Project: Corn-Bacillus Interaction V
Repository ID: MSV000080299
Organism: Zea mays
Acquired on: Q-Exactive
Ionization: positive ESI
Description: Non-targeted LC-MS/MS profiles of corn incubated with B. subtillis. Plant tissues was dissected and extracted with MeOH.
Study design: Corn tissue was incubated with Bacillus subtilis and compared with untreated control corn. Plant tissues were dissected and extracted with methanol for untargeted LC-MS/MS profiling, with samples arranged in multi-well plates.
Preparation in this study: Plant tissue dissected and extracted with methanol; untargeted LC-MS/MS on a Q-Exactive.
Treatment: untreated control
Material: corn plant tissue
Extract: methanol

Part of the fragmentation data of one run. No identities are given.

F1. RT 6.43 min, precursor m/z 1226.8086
- 259.1690; 1.00
- 260.1723; 0.17
- 203.1066; 0.17
- 219.1745; 0.09
- 259.1436; 0.05
- 217.1587; 0.03
- 188.0830; 0.03
- 204.1100; 0.02
- 163.1119; 0.02
- 161.0962; 0.02
- 219.1018; 0.02
- 220.1779; 0.01
- 447.3475; 0.01
- 275.1647; 0.01

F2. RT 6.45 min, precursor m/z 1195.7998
- 549.2493; 1.00
- 550.2535; 0.53
- 533.2540; 0.45
- 1195.8090; 0.37
- 609.2701; 0.25
- 593.2756; 0.25
- 534.2557; 0.23
- 551.2684; 0.13
- 465.2374; 0.13
- 917.5197; 0.13
- 477.2345; 0.12
- 536.2507; 0.06
- 608.2676; 0.06
- 918.5210; 0.06

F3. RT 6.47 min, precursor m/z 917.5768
- 503.2433; 1.00
- 639.2803; 0.87
- 579.2601; 0.83
- 565.2445; 0.78
- 640.2842; 0.45
- 917.5765; 0.45
- 580.2635; 0.44
- 607.2546; 0.43
- 641.2977; 0.38
- 504.2469; 0.38
- 552.2725; 0.35
- 566.2467; 0.33
- 521.2537; 0.32
- 885.5513; 0.32

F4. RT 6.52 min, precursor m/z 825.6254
- 352.1755; 1.00
- 334.1642; 0.89
- 262.2523; 0.40
- 288.1589; 0.31
- 353.1789; 0.20
- 335.1672; 0.20
- 306.1696; 0.19
- 260.1686; 0.16
- 270.1488; 0.14
- 242.1537; 0.12
- 316.1551; 0.12
- 628.6140; 0.07
- 124.0817; 0.07
- 307.1786; 0.07

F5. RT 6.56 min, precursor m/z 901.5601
- 623.2686; 1.00
- 605.2385; 0.56
- 545.2170; 0.47
- 624.2728; 0.42
- 591.2616; 0.40
- 563.2714; 0.36
- 531.2399; 0.31
- 517.2231; 0.30
- 606.2435; 0.27
- 546.2194; 0.23
- 592.2646; 0.17
- 564.2744; 0.14
- 532.2438; 0.14
- 625.2772; 0.14

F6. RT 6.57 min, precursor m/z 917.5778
- 503.2442; 1.00
- 565.2443; 0.90
- 639.2807; 0.89
- 579.2597; 0.86
- 607.2551; 0.50
- 580.2642; 0.45
- 640.2839; 0.43
- 504.2484; 0.41
- 917.5779; 0.37
- 552.2742; 0.35
- 521.2535; 0.34
- 566.2457; 0.34
- 885.5557; 0.31
- 547.2350; 0.28

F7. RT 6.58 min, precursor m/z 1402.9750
- 593.2750; 1.00
- 533.2543; 0.98
- 871.5731; 0.67
- 872.5759; 0.60
- 594.2791; 0.49
- 534.2572; 0.48
- 592.2671; 0.29
- 873.5784; 0.22
- 460.2239; 0.10
- 535.2628; 0.09
- 459.2274; 0.08
- 595.2820; 0.07
- 461.2313; 0.07
- 533.1760; 0.04

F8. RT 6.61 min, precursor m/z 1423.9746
- 539.2418; 1.00
- 540.2444; 0.36
- 239.0949; 0.24
- 299.0614; 0.24
- 91.0574; 0.21
- 553.3897; 0.17
- 893.5554; 0.16
- 225.0439; 0.13
- 355.0711; 0.12
- 313.1805; 0.12
- 359.0293; 0.12
- 167.0579; 0.12
- 894.5781; 0.10
- 285.0147; 0.08

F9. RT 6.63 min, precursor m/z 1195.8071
- 549.2490; 1.00
- 550.2534; 0.57
- 533.2543; 0.37
- 1195.8021; 0.31
- 593.2739; 0.24
- 609.2693; 0.21
- 534.2692; 0.14
- 917.5269; 0.13
- 465.2368; 0.12
- 608.2728; 0.12
- 537.2594; 0.12
- 551.2684; 0.12
- 477.2348; 0.10
- 610.2857; 0.07

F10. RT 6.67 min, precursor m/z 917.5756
- 503.2440; 1.00
- 639.2809; 0.76
- 579.2601; 0.65
- 565.2449; 0.61
- 504.2494; 0.41
- 607.2536; 0.40
- 640.2838; 0.34
- 580.2634; 0.34
- 521.2551; 0.32
- 885.5538; 0.31
- 917.5759; 0.30
- 566.2488; 0.29
- 886.5497; 0.28
- 552.2746; 0.26

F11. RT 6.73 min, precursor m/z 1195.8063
- 549.2485; 1.00
- 219.1742; 0.71
- 550.2540; 0.68
- 533.2568; 0.48
- 1195.8065; 0.43
- 563.2272; 0.41
- 609.2692; 0.31
- 163.1118; 0.28
- 593.2866; 0.26
- 731.4303; 0.24
- 619.3010; 0.23
- 534.2692; 0.21
- 675.3638; 0.20
- 729.3102; 0.19

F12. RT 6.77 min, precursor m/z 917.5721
- 639.2812; 1.00
- 503.2442; 0.97
- 579.2598; 0.92
- 565.2448; 0.77
- 607.2545; 0.68
- 885.5516; 0.63
- 886.5566; 0.52
- 580.2633; 0.49
- 917.5763; 0.49
- 552.2742; 0.48
- 504.2469; 0.42
- 640.2830; 0.41
- 521.2540; 0.38
- 547.2338; 0.30
